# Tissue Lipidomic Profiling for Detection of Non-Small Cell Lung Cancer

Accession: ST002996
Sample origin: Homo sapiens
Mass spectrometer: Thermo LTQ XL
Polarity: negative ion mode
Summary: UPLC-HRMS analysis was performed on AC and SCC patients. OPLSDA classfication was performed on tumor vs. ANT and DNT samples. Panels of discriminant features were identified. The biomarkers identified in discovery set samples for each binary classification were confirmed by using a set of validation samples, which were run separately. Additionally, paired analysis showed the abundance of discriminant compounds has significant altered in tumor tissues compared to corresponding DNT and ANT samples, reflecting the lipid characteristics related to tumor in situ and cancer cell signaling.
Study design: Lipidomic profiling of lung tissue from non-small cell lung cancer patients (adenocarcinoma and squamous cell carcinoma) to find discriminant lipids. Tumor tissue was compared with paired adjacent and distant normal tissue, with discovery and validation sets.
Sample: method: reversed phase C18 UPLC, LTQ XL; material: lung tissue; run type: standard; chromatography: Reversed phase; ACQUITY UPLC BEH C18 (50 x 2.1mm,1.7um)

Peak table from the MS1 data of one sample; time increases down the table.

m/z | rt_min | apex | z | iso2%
311.2229 | 15.35 | 4.0e4 | - | -
361.0564 | 15.35 | 3.8e4 | - | -
438.1254 | 15.35 | 3.4e4 | - | -
172.0143 | 15.35 | 3.3e4 | - | -
280.9829 | 15.37 | 4.1e4 | - | -
236.9298 | 15.37 | 4.1e4 | - | -
175.0503 | 15.39 | 4.8e4 | - | -
179.0453 | 15.39 | 4.1e4 | - | -
215.1281 | 15.39 | 3.3e4 | - | -
181.3749 | 15.39 | 2.7e4 | - | -
176.8253 | 15.39 | 2.5e4 | - | -
529.0336 | 15.41 | 4.9e4 | - | -
166.0135 | 15.41 | 4.7e4 | - | -
192.0304 | 15.41 | 3.4e4 | - | -
230.0566 | 15.41 | 3.1e4 | - | -
210.0412 | 15.42 | 5.1e4 | - | -
615.1337 | 15.42 | 5.0e4 | - | -
251.0571 | 15.42 | 4.3e4 | - | -
465.1361 | 15.42 | 3.6e4 | - | -
237.0411 | 15.42 | 3.3e4 | - | -
159.1015 | 15.42 | 2.9e4 | - | -
299.0014 | 15.42 | 2.8e4 | - | -
223.0399 | 15.44 | 4.6e4 | - | -
459.0595 | 15.44 | 4.0e4 | - | -
181.0044 | 15.44 | 3.5e4 | - | -
290.0687 | 15.44 | 3.4e4 | - | -
127.0387 | 15.46 | 4.8e4 | - | -
313.2385 | 15.46 | 4.3e4 | - | -
197.8513 | 15.46 | 4.3e4 | - | -
421.0352 | 15.46 | 4.1e4 | - | -
152.0634 | 15.46 | 3.4e4 | - | -
537.1076 | 15.46 | 3.2e4 | - | -
262.0733 | 15.46 | 3.1e4 | - | -
168.0295 | 15.46 | 2.6e4 | - | -
788.5447 | 15.48 | 4.1e4 | - | -
222.0778 | 15.50 | 5.0e4 | - | -
461.0475 | 15.50 | 4.9e4 | - | -
238.0726 | 15.50 | 4.3e4 | - | -
234.0779 | 15.50 | 4.3e4 | - | -
205.0511 | 15.50 | 3.8e4 | - | -
